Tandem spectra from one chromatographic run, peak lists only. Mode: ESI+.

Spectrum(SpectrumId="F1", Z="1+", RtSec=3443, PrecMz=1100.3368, m_z=[248.9914, 250.9976, 265.0368, 267.0192, 268.1033, 281.0833, 282.1669, 327.0473, 341.2046, 342.1549, 355.0979, 356.1983, 371.1426, 372.1028, 415.2964, 429.1201, 430.2385, 445.1549, 446.0911, 498.5394, 503.1746, 504.2250, 520.1884, 577.1876, 666.5321, 815.6091, 1036.9059, 1038.1941], i=[5, 11, 7, 11, 7, 47, 11, 11, 19, 7, 100, 34, 26, 14, 5, 37, 51, 22, 9, 6, 43, 31, 11, 6, 5, 4, 6, 56])

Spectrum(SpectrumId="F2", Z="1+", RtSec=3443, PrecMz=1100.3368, m_z=[251.0057, 267.0207, 281.0599, 295.2800, 325.0651, 327.0651, 341.0826, 355.0903, 371.0642, 415.2136, 429.1010, 445.1883, 498.5111, 503.1387, 519.2336, 577.2226, 593.2935, 667.2838, 760.6132, 799.4037, 983.0304, 1021.2775, 1036.7632, 1037.3724], i=[4, 15, 32, 3, 2, 3, 22, 100, 24, 6, 81, 27, 4, 54, 9, 10, 4, 2, 2, 6, 2, 6, 10, 23])

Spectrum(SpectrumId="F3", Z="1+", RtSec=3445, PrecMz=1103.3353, m_z=[268.0341, 281.1685, 282.0667, 341.1242, 355.0919, 356.0948, 357.1053, 358.0910, 371.0546, 372.2318, 373.2180, 429.2255, 430.1260, 431.1870, 432.1967, 445.1386, 446.2678, 447.1429, 448.1348, 503.2600, 504.2526, 505.1956, 506.1690, 577.0282, 598.8516, 669.7361, 1039.5522, 1040.2632], i=[20, 47, 28, 44, 100, 74, 52, 13, 18, 28, 13, 56, 64, 24, 22, 20, 32, 9, 9, 42, 24, 23, 9, 15, 10, 11, 26, 87])

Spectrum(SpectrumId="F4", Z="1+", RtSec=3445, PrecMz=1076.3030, m_z=[264.9452, 281.1160, 283.0642, 341.2065, 342.1105, 343.0895, 355.0726, 356.1305, 357.1596, 358.0787, 373.1781, 429.1389, 430.1641, 431.1568, 432.2169, 445.0470, 503.1815, 504.1595, 505.2015, 506.2739, 507.2571, 579.2330, 653.3397, 802.3914, 1025.3859, 1040.6211, 1041.3082, 1059.2178], i=[4, 11, 10, 5, 5, 8, 18, 11, 12, 5, 9, 5, 16, 9, 15, 9, 6, 12, 7, 13, 8, 5, 4, 5, 8, 30, 100, 4])

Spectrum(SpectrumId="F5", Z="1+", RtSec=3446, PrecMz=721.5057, m_z=[145.8592, 182.0524, 184.0731, 185.0768, 186.0769, 215.1622, 342.2394, 495.2656, 613.4659, 668.4807, 671.2640], i=[5, 4, 100, 39, 25, 5, 5, 15, 5, 6, 5])

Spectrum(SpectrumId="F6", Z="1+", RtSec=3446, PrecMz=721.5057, m_z=[158.1295, 184.0130, 185.0754, 186.0719, 187.1297, 219.0954, 329.3468, 337.2567, 362.1187, 364.2383, 423.4640, 481.2995, 483.4003, 484.4727, 536.3398, 547.6720, 553.6118, 581.6180, 607.6113, 645.1399, 659.7673, 662.8719, 663.5648, 664.4333, 677.6328, 679.5355, 703.9625, 705.2180], i=[3, 81, 31, 23, 4, 3, 3, 3, 5, 7, 4, 7, 4, 3, 2, 4, 8, 13, 10, 5, 6, 12, 100, 3, 18, 18, 4, 13])

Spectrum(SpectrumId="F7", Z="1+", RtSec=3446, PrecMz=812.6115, m_z=[184.0234, 185.0213, 627.5875, 752.6108, 812.6117], i=[100, 11, 16, 3, 2])

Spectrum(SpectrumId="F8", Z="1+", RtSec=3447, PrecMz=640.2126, m_z=[177.0832, 251.0233, 255.1155, 283.3295, 289.3430, 307.3104, 311.2985, 312.1469, 313.2740, 325.2504, 346.2619, 351.3393, 355.0774, 357.2012, 370.3810, 371.1212, 385.3286, 415.2052, 477.5222, 559.5975, 577.6056, 579.5436, 583.4583, 594.9014, 595.7337, 622.1613, 622.8819, 623.6635], i=[42, 46, 19, 81, 21, 56, 40, 26, 23, 34, 23, 22, 42, 36, 25, 33, 28, 16, 17, 22, 34, 32, 40, 32, 19, 77, 55, 100])

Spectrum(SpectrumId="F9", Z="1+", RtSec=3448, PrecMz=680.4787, m_z=[184.0347, 279.2449, 283.2847, 297.1888, 309.2370, 311.2954, 399.9616, 441.1197, 535.6558, 537.4692, 538.5483, 539.6192, 557.5142, 561.7338, 583.4200, 599.6576, 606.4663, 608.6264, 609.4559, 617.6505, 618.6257, 623.7773, 624.4998, 635.1086, 635.7671, 645.6340, 662.4409, 663.5229], i=[7, 10, 9, 18, 23, 7, 5, 15, 31, 7, 8, 24, 28, 24, 7, 5, 5, 11, 6, 10, 6, 9, 31, 9, 10, 6, 100, 94])

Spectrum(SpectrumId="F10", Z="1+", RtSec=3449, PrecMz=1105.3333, m_z=[267.8719, 282.0492, 282.9581, 341.0836, 343.0503, 355.1138, 356.1556, 357.0491, 358.1310, 359.1893, 372.3045, 373.2596, 374.0778, 429.2117, 430.0363, 431.0823, 432.0931, 433.2196, 443.7728, 446.2068, 447.1308, 449.2070, 503.2095, 504.1158, 505.1179, 506.1041, 1042.3340, 1086.9801], i=[31, 24, 26, 18, 24, 100, 54, 75, 41, 24, 31, 19, 19, 14, 19, 39, 28, 16, 15, 16, 17, 22, 19, 34, 15, 45, 46, 17])

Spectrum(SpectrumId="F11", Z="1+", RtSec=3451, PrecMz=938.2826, m_z=[281.1317, 338.9999, 341.1269, 355.0870, 371.0950, 373.1187, 429.1240, 445.1387, 500.1789, 503.2647, 519.1852, 559.4054, 576.9110, 623.2541, 651.1213, 665.4355, 666.7672, 757.9727, 770.4606, 797.1904, 815.1252, 858.8353, 873.2609, 886.7734, 889.3336, 903.3397, 920.2683, 920.9478], i=[11, 4, 21, 61, 17, 5, 100, 9, 3, 23, 9, 3, 16, 7, 9, 5, 3, 9, 3, 5, 3, 5, 4, 3, 99, 66, 8, 3])

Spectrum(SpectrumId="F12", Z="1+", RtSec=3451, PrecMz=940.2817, m_z=[251.0929, 280.9113, 341.0915, 355.1545, 356.1199, 357.1715, 369.8171, 371.1365, 373.1481, 429.1950, 430.2629, 431.1324, 431.8285, 447.1237, 466.4320, 503.3306, 504.1653, 505.2000, 577.0948, 579.1589, 651.7084, 653.1609, 704.4318, 745.6985, 764.9180, 890.7631, 891.4175, 905.4015], i=[6, 8, 9, 31, 27, 10, 7, 9, 7, 53, 52, 49, 6, 7, 10, 7, 16, 19, 7, 8, 6, 9, 11, 7, 8, 19, 100, 73])

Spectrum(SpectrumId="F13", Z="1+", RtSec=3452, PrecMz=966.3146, m_z=[208.0063, 267.0321, 267.9935, 281.0480, 282.0930, 341.0342, 342.1603, 355.0319, 356.0983, 371.0905, 372.0373, 415.2830, 429.1247, 430.1511, 445.2427, 446.1834, 503.2002, 504.2577, 519.7178, 520.6898, 577.2230, 578.0334, 652.2894, 873.3235, 888.8916, 890.0995, 890.7631, 904.2672], i=[5, 10, 5, 18, 12, 17, 13, 90, 32, 18, 11, 5, 88, 100, 17, 13, 18, 11, 14, 12, 9, 5, 8, 6, 8, 80, 10, 49])

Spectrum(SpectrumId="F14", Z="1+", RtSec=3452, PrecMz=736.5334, m_z=[124.9997, 184.0731, 185.0768, 186.0775], i=[6, 100, 26, 11])

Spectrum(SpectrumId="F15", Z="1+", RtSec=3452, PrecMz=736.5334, m_z=[184.0550, 185.0557, 186.0567, 295.3053], i=[100, 30, 11, 2])

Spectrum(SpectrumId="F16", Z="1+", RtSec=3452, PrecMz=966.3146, m_z=[237.0741, 266.9265, 281.1218, 325.0844, 341.0578, 355.0786, 369.1702, 371.1607, 429.0987, 445.1108, 503.2127, 519.2928, 577.2122, 651.2427, 873.7773, 888.3405, 889.2471, 903.2078, 947.9628, 948.6698], i=[2, 11, 16, 3, 20, 54, 2, 19, 100, 19, 15, 10, 3, 4, 2, 9, 42, 22, 4, 3])

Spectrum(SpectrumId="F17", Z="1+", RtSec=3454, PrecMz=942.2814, m_z=[238.1888, 267.8647, 281.0999, 299.0464, 343.2255, 355.2759, 356.3416, 357.1763, 358.1099, 429.1778, 430.2064, 431.1328, 432.2355, 433.3439, 445.2829, 447.2820, 448.2985, 449.4536, 578.2772, 652.1227, 655.2763, 685.5427, 825.9694, 841.7206, 890.8551, 892.2659, 893.4720, 907.3569], i=[8, 9, 8, 10, 9, 28, 18, 33, 11, 79, 25, 25, 37, 25, 16, 28, 36, 14, 13, 11, 21, 22, 7, 21, 19, 12, 52, 100])

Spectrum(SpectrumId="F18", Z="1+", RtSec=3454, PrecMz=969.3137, m_z=[250.9681, 282.0878, 283.0876, 341.1382, 343.0861, 355.0840, 356.1313, 357.0583, 358.0358, 358.8431, 370.9938, 372.1431, 429.1182, 430.1074, 431.1859, 432.0468, 446.2134, 448.3614, 489.2722, 503.1265, 505.1465, 506.2014, 547.4648, 892.3359, 904.6681, 934.4497, 951.1482, 952.7109], i=[12, 16, 12, 28, 22, 42, 62, 25, 24, 10, 24, 53, 87, 82, 78, 35, 10, 12, 16, 10, 26, 12, 12, 100, 12, 12, 24, 14])

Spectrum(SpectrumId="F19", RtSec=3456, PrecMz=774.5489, m_z=[120.9663, 164.0083, 184.0733, 307.2997, 463.2222, 611.5396, 633.5220, 731.4984], i=[4, 12, 100, 2, 4, 3, 13, 27])

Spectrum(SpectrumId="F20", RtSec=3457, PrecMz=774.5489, m_z=[184.0129, 237.0294, 390.2663, 414.2772, 481.2523, 633.5520, 651.5748, 731.5004, 732.2625], i=[29, 4, 4, 7, 3, 17, 8, 100, 4])

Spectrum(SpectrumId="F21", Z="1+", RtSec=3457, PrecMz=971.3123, m_z=[269.0055, 355.3822, 356.2014, 357.1695, 358.1269, 372.1649, 374.2083, 375.1642, 429.1524, 430.2943, 431.2310, 432.1884, 433.2267, 434.1705, 446.1900, 504.1893, 505.1796, 522.9681, 582.3520, 712.6088, 748.7128, 892.9302, 894.4110, 908.4059, 925.6172, 944.5564, 953.2239, 954.1202], i=[23, 20, 22, 53, 47, 24, 24, 21, 28, 48, 100, 86, 48, 25, 27, 32, 26, 18, 20, 21, 14, 25, 54, 62, 15, 18, 25, 14])

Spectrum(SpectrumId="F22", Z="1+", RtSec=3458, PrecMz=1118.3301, m_z=[264.2374, 265.2560, 371.1521, 441.3957, 507.5674, 613.3561, 622.4199, 630.6917, 631.7137, 658.4615, 671.2897, 679.2831, 690.6899, 693.3193, 698.8595, 748.9717, 749.5731, 793.8387, 805.4156, 811.8246, 915.9850, 956.8130, 958.9573, 987.9728, 989.0690, 1036.4081, 1084.0348, 1100.8015], i=[23, 39, 32, 21, 21, 49, 29, 44, 61, 23, 54, 24, 47, 29, 26, 23, 52, 35, 21, 62, 32, 31, 38, 24, 38, 25, 43, 100])

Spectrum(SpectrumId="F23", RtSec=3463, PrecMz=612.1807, m_z=[149.0449, 151.0419, 221.0843, 222.0851, 223.0811, 239.0947, 240.0972, 241.0910, 266.9984, 281.0511, 282.0516, 283.0487, 283.2638, 285.0090, 286.0115, 287.0062, 299.0615, 300.0624, 301.0588, 355.0699, 356.0704, 357.0677, 402.9839, 415.0382, 416.0367, 417.0349, 420.9939, 491.0508], i=[12, 3, 24, 6, 10, 9, 3, 4, 3, 11, 4, 7, 3, 12, 5, 9, 11, 5, 8, 62, 38, 100, 8, 4, 3, 12, 5, 6])

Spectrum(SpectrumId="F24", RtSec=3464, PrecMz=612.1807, m_z=[221.1167, 267.0805, 281.1021, 283.1134, 307.3356, 355.0584, 356.0580, 357.0786, 372.2074, 373.1286, 577.5060, 579.1809, 593.6808, 594.6211, 595.3534], i=[4, 2, 6, 7, 4, 60, 43, 100, 3, 7, 3, 8, 2, 5, 9])

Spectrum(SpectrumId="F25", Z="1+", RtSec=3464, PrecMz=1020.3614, m_z=[392.2608, 629.4751, 645.6063, 657.6434, 675.2603, 717.7540, 746.4719, 751.1423, 788.7919, 789.8311, 798.8783, 806.8688, 817.9954, 820.9875, 826.8790, 836.8096, 861.5674, 884.3297, 956.4398, 959.9647, 961.0066, 961.7333, 964.5739, 975.2107, 976.8374, 984.8918, 1001.9484, 1002.7892], i=[25, 26, 26, 23, 37, 45, 23, 25, 24, 47, 26, 34, 22, 28, 37, 38, 50, 22, 28, 35, 43, 32, 55, 22, 42, 34, 76, 100])

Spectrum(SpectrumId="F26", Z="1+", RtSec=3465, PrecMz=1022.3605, m_z=[280.1703, 357.3953, 390.2874, 418.4807, 436.5179, 501.8423, 627.6964, 661.5509, 662.4529, 669.2961, 713.0934, 718.5934, 740.7555, 749.5193, 812.9862, 821.7673, 835.1150, 838.0155, 843.2729, 877.8645, 881.1057, 946.6212, 962.7444, 963.8665, 965.1055, 977.8364, 1003.8385, 1004.9722], i=[51, 36, 36, 76, 96, 98, 38, 46, 51, 86, 51, 39, 41, 62, 37, 33, 63, 72, 52, 69, 33, 95, 80, 32, 75, 70, 56, 100])

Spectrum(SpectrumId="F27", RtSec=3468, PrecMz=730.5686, m_z=[183.9848, 337.2668, 338.2684, 339.2870, 340.3071, 341.2770, 364.2740, 365.2855, 366.2821, 367.3282, 390.2962, 391.3123, 392.2969, 393.3057, 394.3213, 589.5820, 712.5634], i=[2, 2, 4, 6, 6, 4, 10, 13, 11, 3, 17, 29, 26, 17, 11, 100, 18])

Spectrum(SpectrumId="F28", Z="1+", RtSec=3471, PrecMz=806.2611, m_z=[163.0604, 184.0729, 237.0790, 238.0794, 239.0756, 311.0977, 312.0991, 313.0963], i=[3, 5, 100, 27, 28, 6, 2, 3])

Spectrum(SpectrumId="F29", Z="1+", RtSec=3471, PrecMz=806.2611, m_z=[237.0804, 238.0328, 239.0633, 535.2295, 756.6794, 757.3049], i=[13, 4, 5, 2, 15, 100])

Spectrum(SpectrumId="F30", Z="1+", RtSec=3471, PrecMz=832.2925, m_z=[96.8694, 146.9818, 184.0729, 237.0784, 334.2332, 341.3038, 348.7537, 525.3430, 627.5438, 649.5139, 727.4016, 773.4891], i=[6, 47, 74, 37, 6, 9, 6, 7, 13, 100, 6, 7])

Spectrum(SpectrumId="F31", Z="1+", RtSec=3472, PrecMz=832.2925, m_z=[184.0359, 237.0633, 281.0842, 355.1044, 503.1073, 647.6273, 649.6012, 691.7046, 755.2484, 772.6156, 773.5750, 774.3569, 813.9591, 814.7747], i=[5, 2, 3, 6, 2, 6, 13, 2, 31, 15, 100, 4, 4, 6])

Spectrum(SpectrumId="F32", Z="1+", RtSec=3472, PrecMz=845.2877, m_z=[184.1395, 185.1623, 395.1619, 478.9807, 483.3489, 496.2899, 533.4001, 590.5116, 615.8793, 661.8033, 663.7020, 687.7208, 704.7914, 705.7686, 717.8698, 722.7225, 752.6334, 764.7289, 785.7343, 786.9741, 787.6470, 790.5579, 800.2032, 801.6832, 802.7365, 827.8262, 828.7590, 829.6550], i=[22, 4, 4, 4, 5, 3, 6, 9, 3, 9, 11, 5, 6, 100, 4, 4, 6, 5, 4, 6, 34, 3, 7, 4, 13, 15, 9, 6])

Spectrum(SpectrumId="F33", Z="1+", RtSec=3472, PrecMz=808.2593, m_z=[95.0855, 124.9998, 146.9817, 163.0610, 184.0731, 185.0770, 223.0634, 225.0580, 237.0790, 238.0797, 239.0756, 240.0768, 241.0714, 311.0982, 312.0963, 313.0934, 603.5335, 625.5156], i=[2, 3, 34, 5, 52, 3, 5, 3, 100, 50, 73, 14, 6, 2, 2, 3, 6, 7])

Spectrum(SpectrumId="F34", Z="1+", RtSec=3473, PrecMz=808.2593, m_z=[237.0634, 238.0572, 239.0657, 625.6088, 749.6022, 757.4513, 758.5465, 759.2628], i=[8, 4, 7, 5, 25, 3, 14, 100])

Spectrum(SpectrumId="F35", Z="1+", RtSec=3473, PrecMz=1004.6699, m_z=[219.1239, 325.3302, 365.3364, 384.1568, 494.3883, 550.3565, 568.3912, 602.3218, 618.3362, 640.3750, 646.4434, 674.4034, 696.3204, 730.4960, 752.3887, 764.5490, 780.5538, 786.5577, 808.6145, 820.7255, 834.6187, 836.6152, 864.7461, 892.5562, 930.6104, 946.8264, 948.6576, 986.7675], i=[25, 5, 8, 15, 9, 29, 13, 8, 7, 9, 6, 9, 7, 7, 8, 4, 5, 45, 7, 7, 15, 10, 4, 10, 7, 4, 100, 15])

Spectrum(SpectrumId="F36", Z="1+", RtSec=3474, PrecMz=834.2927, m_z=[113.8994, 125.0000, 146.9816, 184.0731, 207.9966, 237.0802, 263.9590, 485.7115, 556.2885, 629.5529, 650.5155, 651.5291, 760.2669, 775.5229], i=[2, 4, 20, 100, 4, 3, 2, 3, 3, 5, 4, 22, 2, 3])

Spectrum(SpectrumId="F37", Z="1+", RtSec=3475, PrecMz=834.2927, m_z=[184.1019, 237.1398, 355.1980, 445.1522, 649.4969, 650.6308, 651.6887, 711.6049, 747.4656, 756.5371, 757.2791, 773.5038, 774.6858, 775.6260, 791.6591], i=[19, 3, 3, 3, 4, 3, 20, 3, 3, 4, 13, 5, 25, 100, 2])

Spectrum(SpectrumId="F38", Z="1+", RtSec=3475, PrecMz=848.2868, m_z=[184.0398, 209.0543, 236.9653, 239.2340, 429.0645, 429.8762, 478.1317, 503.1717, 564.4265, 578.4459, 706.7228, 707.6748, 724.2743, 725.2516, 740.0193, 741.2081, 766.7250, 767.8904, 771.0280, 771.6465, 772.5444, 788.6864, 789.5438, 790.9468, 799.3009, 829.7223, 830.7657, 831.8126], i=[100, 8, 16, 9, 15, 9, 19, 39, 8, 8, 24, 60, 11, 12, 9, 9, 16, 11, 24, 17, 9, 58, 42, 8, 27, 12, 30, 15])

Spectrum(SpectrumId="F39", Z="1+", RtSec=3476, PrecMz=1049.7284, m_z=[494.4589, 498.2222, 499.4335, 550.3041, 674.4331, 766.6094, 767.8766, 768.6073, 836.5200, 948.5370, 968.7765, 985.0038, 985.9250, 986.7145, 1004.7335, 1031.8247], i=[4, 3, 3, 91, 2, 6, 16, 31, 3, 6, 2, 9, 13, 35, 100, 4])

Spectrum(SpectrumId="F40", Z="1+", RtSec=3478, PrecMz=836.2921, m_z=[184.0388, 185.1098, 650.9534, 651.5959, 652.6396, 653.7231, 759.2180, 775.7998, 776.6053, 777.6504, 778.7319, 792.7047, 818.8390], i=[100, 2, 5, 87, 10, 3, 9, 12, 85, 24, 4, 3, 3])

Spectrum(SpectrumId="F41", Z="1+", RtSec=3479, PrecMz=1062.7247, m_z=[356.9382, 494.5121, 576.7980, 601.5393, 641.7015, 642.6118, 658.8422, 718.5365, 741.5317, 743.5540, 761.6456, 773.9454, 827.9492, 828.7920, 858.7186, 861.5370, 877.8416, 883.0475, 909.9689, 968.9019, 975.3048, 981.1832, 982.0608, 999.7159, 1003.8832, 1016.8883, 1044.8403, 1045.9388], i=[15, 13, 23, 14, 91, 14, 22, 18, 34, 14, 14, 42, 17, 15, 18, 31, 36, 14, 43, 14, 23, 25, 14, 21, 17, 18, 100, 29])

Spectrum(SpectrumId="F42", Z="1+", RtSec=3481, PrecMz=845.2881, m_z=[184.1518, 463.3661, 477.2403, 563.7919, 569.5824, 575.4619, 585.7616, 660.8007, 662.7001, 682.4956, 703.6204, 704.6305, 721.6326, 726.1079, 726.8097, 734.7646, 757.6335, 784.9945, 785.6744, 786.6759, 789.6176, 791.7164, 799.8571, 800.9974, 802.8530, 826.7751, 827.7954, 828.6483], i=[11, 9, 8, 9, 9, 15, 8, 43, 14, 10, 11, 29, 15, 9, 12, 9, 9, 13, 91, 100, 16, 9, 9, 20, 10, 17, 29, 21])

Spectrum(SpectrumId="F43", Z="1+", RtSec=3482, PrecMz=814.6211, m_z=[183.9580, 184.9499, 185.9407, 673.5378, 771.5521, 796.6543], i=[100, 19, 5, 4, 6, 2])

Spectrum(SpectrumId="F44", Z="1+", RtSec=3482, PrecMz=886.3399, m_z=[184.0993, 551.6655, 601.3838, 603.6321, 626.4035, 629.4533, 630.4868, 701.7480, 702.6487, 703.8289, 732.5480, 755.8290, 758.7892, 798.5527, 799.6069, 805.1666, 810.7797, 824.3728, 825.6766, 826.6631, 827.7257, 840.7238, 842.1416, 842.7554, 850.7920, 867.7803, 868.7545, 869.6351], i=[5, 6, 6, 6, 7, 7, 6, 11, 8, 9, 6, 5, 10, 7, 14, 5, 6, 13, 30, 100, 44, 7, 10, 8, 11, 38, 60, 11])

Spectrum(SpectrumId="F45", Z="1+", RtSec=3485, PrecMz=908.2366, m_z=[149.0448, 184.0763, 223.0634, 225.0426, 266.9970, 268.9781, 281.0510, 285.0093, 299.0616, 305.9802, 341.0179, 344.9795, 355.0695, 359.0283, 371.0993, 415.0362, 429.0881], i=[14, 3, 18, 11, 5, 2, 25, 36, 33, 12, 30, 2, 100, 36, 4, 3, 9])

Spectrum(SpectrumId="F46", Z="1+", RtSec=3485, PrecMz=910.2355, m_z=[149.0450, 223.0633, 225.0432, 266.9991, 281.0515, 282.0523, 283.0188, 285.0097, 286.0109, 287.0061, 299.0613, 300.0611, 301.0583, 327.9604, 341.0175, 342.0209, 343.0139, 355.0693, 356.0690, 357.0677, 359.0279, 360.0278, 360.3917, 361.0247, 429.0874, 431.0848, 458.3853, 547.8998], i=[17, 19, 9, 8, 37, 7, 25, 42, 9, 14, 31, 8, 13, 6, 25, 7, 17, 100, 34, 52, 40, 24, 6, 29, 8, 7, 6, 6])

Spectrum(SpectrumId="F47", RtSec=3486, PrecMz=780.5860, m_z=[387.2803, 388.2882, 389.3074, 390.2684, 391.2875, 392.2970, 393.3010, 394.2966, 638.9891, 639.6058, 640.3533, 721.5331, 762.6193], i=[3, 5, 4, 4, 5, 11, 12, 6, 4, 100, 4, 4, 5])

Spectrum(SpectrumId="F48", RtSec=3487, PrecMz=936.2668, m_z=[266.9897, 280.9861, 283.2331, 306.0757, 311.3517, 341.1244, 354.4321, 355.0831, 371.2201, 429.1264, 445.1615, 503.2445, 519.2020, 521.2131, 529.3524, 616.5352, 651.3420, 695.8341, 739.4486, 790.6766, 815.6693, 833.6877, 875.5359, 876.5586, 877.7263, 917.6234, 918.6465, 919.4170], i=[10, 17, 27, 9, 19, 32, 11, 31, 38, 35, 50, 9, 26, 16, 14, 9, 14, 14, 8, 10, 11, 18, 9, 37, 24, 60, 100, 20])

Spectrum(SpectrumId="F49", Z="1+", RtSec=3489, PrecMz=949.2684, m_z=[281.3277, 291.3645, 309.1708, 351.3160, 483.1013, 513.2271, 559.4585, 605.5364, 635.4360, 643.5747, 665.3989, 667.5038, 697.5012, 720.6754, 745.5984, 795.4545, 798.6156, 807.9373, 867.9912, 874.9595, 876.0056, 883.8671, 885.8914, 893.6605, 913.7771, 930.8939, 931.8267, 932.8445], i=[7, 10, 8, 8, 9, 11, 7, 7, 8, 7, 9, 9, 10, 12, 6, 6, 7, 7, 9, 7, 6, 7, 13, 14, 24, 36, 100, 7])

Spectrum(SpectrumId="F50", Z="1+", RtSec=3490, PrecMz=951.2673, m_z=[271.1011, 350.3684, 429.1174, 613.5403, 662.6112, 691.8193, 693.8383, 709.6752, 747.6825, 751.4518, 757.6257, 810.7678, 823.7112, 830.1057, 834.9392, 837.9438, 867.9736, 869.7775, 875.8051, 887.1530, 889.3849, 890.5222, 891.7318, 892.4386, 893.3473, 915.2062, 933.0348, 933.8872], i=[28, 38, 24, 26, 23, 28, 40, 29, 24, 27, 60, 29, 26, 24, 24, 26, 25, 32, 79, 60, 42, 46, 56, 42, 81, 27, 50, 100])

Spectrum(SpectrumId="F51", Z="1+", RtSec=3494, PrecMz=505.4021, m_z=[179.1011, 221.1383, 223.0898, 275.2263, 281.1233, 282.1785, 283.0535, 309.2317, 364.2730, 401.2601, 409.4913, 417.1484, 429.3783, 441.7984, 442.4022, 445.4774, 446.2584, 447.3842, 448.9406, 459.4616, 460.3381, 462.3200, 463.4002, 469.4391, 470.4984, 486.5086, 487.4553, 497.2782], i=[4, 6, 4, 4, 18, 10, 17, 4, 22, 6, 4, 14, 4, 6, 6, 13, 4, 20, 4, 9, 42, 5, 4, 10, 6, 8, 100, 10])

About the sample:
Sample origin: Mus musculus
Instrument: LTQ Orbitrap Velos Pro
Material: lung
Method: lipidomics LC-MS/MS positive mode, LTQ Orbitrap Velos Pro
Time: 1 days
Treatment: mock inoculation (PBS)
Data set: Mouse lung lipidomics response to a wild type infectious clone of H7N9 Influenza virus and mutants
